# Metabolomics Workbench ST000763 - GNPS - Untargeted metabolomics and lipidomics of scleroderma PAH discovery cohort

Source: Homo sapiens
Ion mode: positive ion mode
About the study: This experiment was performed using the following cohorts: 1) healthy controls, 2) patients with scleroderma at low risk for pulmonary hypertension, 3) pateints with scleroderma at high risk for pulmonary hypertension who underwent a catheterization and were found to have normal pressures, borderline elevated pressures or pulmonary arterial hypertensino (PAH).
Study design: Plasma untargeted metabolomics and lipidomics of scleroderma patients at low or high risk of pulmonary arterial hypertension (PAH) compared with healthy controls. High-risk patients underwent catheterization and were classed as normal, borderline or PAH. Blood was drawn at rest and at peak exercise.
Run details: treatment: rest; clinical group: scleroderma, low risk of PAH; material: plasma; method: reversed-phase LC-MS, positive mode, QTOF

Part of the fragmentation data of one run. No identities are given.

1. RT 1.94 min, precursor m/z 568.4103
mz = [104.1070, 184.0723, 492.3432, 510.3548, 568.4079]
h = [2, 12, 7, 100, 15]

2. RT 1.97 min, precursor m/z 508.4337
mz = [83.0877, 100.1137, 104.1082, 184.0749, 321.0280, 322.0308, 323.0355, 337.1927, 377.0963, 378.0835, 378.1063, 379.0976, 434.1526, 435.1652, 448.2846, 490.3325, 491.2299, 508.4398]
h = [3, 36, 15, 12, 9, 6, 5, 5, 6, 8, 4, 20, 12, 39, 6, 5, 28, 100]

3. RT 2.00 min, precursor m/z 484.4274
mz = [89.0612, 90.0651, 91.0690, 133.0851, 134.0903, 135.0938, 177.1118, 178.1150, 179.1166, 196.1326, 239.1462, 241.1517, 253.2061, 283.1771, 284.1793, 285.1807, 431.3490, 467.3827]
h = [21, 6, 4, 26, 10, 5, 14, 14, 5, 5, 4, 4, 3, 45, 95, 100, 6, 71]

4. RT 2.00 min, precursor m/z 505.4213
mz = [59.0636, 299.2769, 307.2575, 314.1263, 403.3777, 406.3170, 435.1828, 446.2748, 447.2742, 448.1910, 449.2076, 469.3360, 469.4056, 487.4057, 487.4163, 487.4408, 489.2248, 505.4259]
h = [9, 3, 3, 6, 10, 4, 13, 30, 10, 5, 10, 6, 11, 4, 11, 3, 11, 100]

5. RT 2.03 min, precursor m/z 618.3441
mz = [88.0771, 88.1139, 119.0862, 133.0650, 235.1473, 263.1281, 307.1187, 397.2026, 411.1811, 531.2751, 533.3428, 616.3876]
h = [24, 75, 28, 7, 2, 11, 6, 17, 7, 100, 3, 4]

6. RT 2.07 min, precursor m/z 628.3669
mz = [97.0781, 98.0995, 119.0839, 133.0955, 177.1093, 245.1188, 263.1260, 263.1333, 295.2281, 397.1907, 415.2520, 531.2738, 547.4722, 565.4842, 568.2599, 575.4592, 611.4686, 611.5065]
h = [68, 25, 17, 20, 10, 12, 36, 9, 90, 11, 20, 100, 13, 36, 14, 14, 33, 28]

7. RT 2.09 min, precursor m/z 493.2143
mz = [205.0401, 215.1409, 223.0519, 243.1761, 271.2056, 279.1131, 321.0293, 335.1762, 377.0920, 433.1540, 434.2702]
h = [3, 6, 14, 4, 12, 16, 23, 26, 43, 100, 2]

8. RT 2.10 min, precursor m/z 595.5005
mz = [185.1191, 391.3551, 405.3719, 435.3628, 475.3168, 505.4399, 535.1943, 535.3087, 535.3522, 535.3786, 542.4720, 559.4669, 560.4426, 560.4866, 577.4785, 578.4238, 578.4960, 595.4924]
h = [9, 20, 23, 8, 14, 9, 36, 19, 8, 10, 8, 36, 10, 13, 80, 11, 7, 100]

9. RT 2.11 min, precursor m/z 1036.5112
mz = [119.0855, 307.1190, 397.2009, 411.1801, 531.2741, 548.3000, 1036.5083]
h = [4, 2, 6, 3, 100, 42, 33]

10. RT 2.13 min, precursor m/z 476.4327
mz = [83.0880, 100.1130, 295.1949, 296.1979, 313.2059, 314.2123, 355.2200, 356.2223, 356.2546, 377.3284, 393.2166, 416.2414, 416.2904, 459.2894, 476.4316]
h = [1, 22, 26, 51, 1, 1, 5, 17, 4, 2, 1, 2, 1, 1, 100]

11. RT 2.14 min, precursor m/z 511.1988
mz = [184.0739, 185.0736, 455.1361, 493.3487, 511.1993]
h = [3, 1, 39, 1, 100]

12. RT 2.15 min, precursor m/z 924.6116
mz = [133.0882, 195.1238, 377.3267, 394.3536, 531.2750, 548.3187, 553.2520, 554.2617, 864.5271, 864.5862, 864.6237, 924.6089]
h = [2, 27, 58, 100, 10, 4, 4, 3, 3, 3, 2, 10]

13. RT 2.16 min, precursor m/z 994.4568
mz = [321.0284, 377.0938, 433.1538, 464.3656, 489.2157, 506.2431, 546.3521, 831.3755, 865.2914, 865.3270, 921.3667, 934.3452, 934.4446, 934.4820, 934.6139, 977.4064, 977.4664, 994.4443]
h = [3, 19, 30, 5, 100, 41, 7, 4, 5, 3, 20, 9, 6, 3, 5, 7, 3, 59]

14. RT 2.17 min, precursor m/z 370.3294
mz = [83.0889, 100.1132, 113.9537, 168.0753, 208.1650, 237.1546, 238.1486, 289.2812, 308.1597, 308.2616, 310.1714, 311.2026, 329.2471, 335.2541, 335.2933, 352.2624, 353.2644, 353.2910]
h = [9, 100, 7, 5, 5, 5, 6, 6, 11, 6, 83, 6, 22, 14, 5, 6, 9, 8]

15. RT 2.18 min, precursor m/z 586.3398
mz = [100.1138, 217.0980, 235.1114, 281.0705, 281.2531, 299.2552, 306.1873, 317.2712, 466.2011, 466.3239, 487.2375, 526.3123, 526.3650, 533.4539, 551.4628, 568.4145, 569.4680, 586.3414]
h = [5, 6, 14, 16, 10, 3, 3, 6, 5, 6, 100, 2, 2, 3, 10, 6, 9, 54]

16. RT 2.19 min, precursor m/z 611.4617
mz = [295.1956, 355.2166, 524.3702, 551.4336, 553.2522, 558.4652, 576.4708, 594.4851]
h = [100, 6, 3, 95, 7, 3, 10, 8]

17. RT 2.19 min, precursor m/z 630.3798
mz = [83.0868, 100.1134, 119.0861, 133.0654, 235.1485, 243.1033, 263.1282, 307.1181, 397.2023, 411.1800, 531.2753, 628.3679, 630.3782]
h = [1, 16, 16, 4, 2, 1, 7, 3, 11, 5, 52, 1, 100]

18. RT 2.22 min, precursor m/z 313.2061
mz = [91.0557, 149.0226, 205.0869, 239.0660, 295.1945]
h = [26, 41, 10, 3, 100]

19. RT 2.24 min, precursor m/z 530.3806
mz = [104.1074, 119.0836, 133.0657, 185.0940, 199.1125, 201.0909, 291.1826, 319.1647, 341.3041, 347.3108, 361.1872, 379.1908, 427.2742, 471.2994, 485.2148, 485.2322, 489.3105, 530.3741]
h = [2, 4, 3, 3, 3, 4, 3, 3, 14, 4, 3, 13, 3, 33, 5, 3, 2, 100]

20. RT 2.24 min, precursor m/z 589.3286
mz = [59.0635, 434.1569, 469.1641, 529.3161, 589.3279]
h = [12, 1, 1, 1, 100]

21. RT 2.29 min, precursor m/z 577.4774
mz = [119.0855, 120.0886, 133.0652, 263.1275, 264.1309, 307.1160, 308.1221, 391.3566, 397.2013, 398.2049, 411.1824, 412.1834, 478.1972, 531.2731, 532.2781, 541.4616, 559.4711, 577.4828]
h = [27, 10, 7, 8, 6, 3, 3, 3, 5, 11, 5, 7, 12, 9, 100, 4, 20, 81]

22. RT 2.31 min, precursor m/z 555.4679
mz = [59.0633, 104.1079, 184.0738, 299.1140, 312.1258, 377.0895, 421.1911, 424.2436, 495.1834, 496.3317, 497.3472, 520.3405, 522.3475, 523.3639, 538.1826, 538.2020, 538.3524, 555.4724]
h = [11, 11, 41, 6, 10, 6, 6, 6, 8, 6, 10, 10, 5, 9, 6, 6, 100, 76]

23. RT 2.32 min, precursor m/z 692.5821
mz = [83.0851, 100.1134, 184.0769, 295.1149, 541.3178, 546.3599, 575.4653, 593.4763, 632.1794, 632.2642, 632.3915, 632.4291, 634.4065, 634.4509, 656.4074, 675.3804, 675.4085, 692.5815]
h = [1, 13, 2, 2, 3, 1, 3, 7, 1, 2, 2, 3, 1, 1, 2, 2, 1, 100]

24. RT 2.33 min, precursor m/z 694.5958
mz = [83.0872, 100.1131, 184.0754, 279.2308, 577.4812, 579.5364, 595.4896, 634.4481, 636.4225, 694.6005]
h = [1, 13, 1, 1, 2, 14, 1, 5, 1, 100]

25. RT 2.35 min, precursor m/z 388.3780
mz = [83.0907, 89.0626, 100.1124, 111.0427, 129.0544, 133.0861, 147.0588, 147.0715, 241.1806, 259.1962, 289.2470, 327.2154, 327.2348, 328.2292, 353.3383, 371.2311, 371.3155, 388.3820]
h = [9, 9, 100, 13, 26, 8, 6, 6, 17, 13, 6, 9, 17, 100, 8, 12, 84, 72]

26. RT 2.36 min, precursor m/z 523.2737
mz = [59.0624, 59.0685, 184.0666, 184.0780, 235.1599, 403.1900, 403.2137, 463.2248, 505.4035, 505.4347, 523.2720]
h = [9, 5, 1, 3, 2, 5, 60, 36, 2, 17, 100]

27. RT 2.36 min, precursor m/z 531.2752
mz = [91.0565, 104.1070, 119.0859, 133.0653, 135.0807, 199.1170, 235.1483, 243.0993, 263.1281, 279.1210, 307.1147, 380.1942, 397.2019, 411.1827, 471.3035, 471.3181, 472.3105, 531.2741]
h = [1, 1, 43, 9, 1, 1, 3, 2, 6, 2, 5, 2, 9, 6, 1, 1, 11, 100]

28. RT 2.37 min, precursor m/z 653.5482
mz = [59.0629, 100.1134, 123.0903, 184.0660, 337.2274, 355.2148, 371.2319, 524.3660, 525.3718, 580.2153, 593.2991, 593.4114, 593.5008, 635.4451, 636.2955, 653.5454]
h = [11, 1, 1, 1, 1, 1, 1, 2, 1, 1, 1, 2, 2, 1, 4, 100]

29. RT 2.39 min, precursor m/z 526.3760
mz = [86.0968, 104.1074, 105.1116, 124.9999, 184.0733, 185.0766, 186.0783, 343.3091, 449.2910, 506.3631, 508.3682, 526.3779]
h = [1, 3, 1, 1, 14, 6, 5, 1, 1, 1, 10, 100]

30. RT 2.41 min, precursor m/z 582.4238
mz = [104.1073, 184.0728, 506.3605, 524.3724, 582.4269]
h = [2, 11, 8, 100, 13]
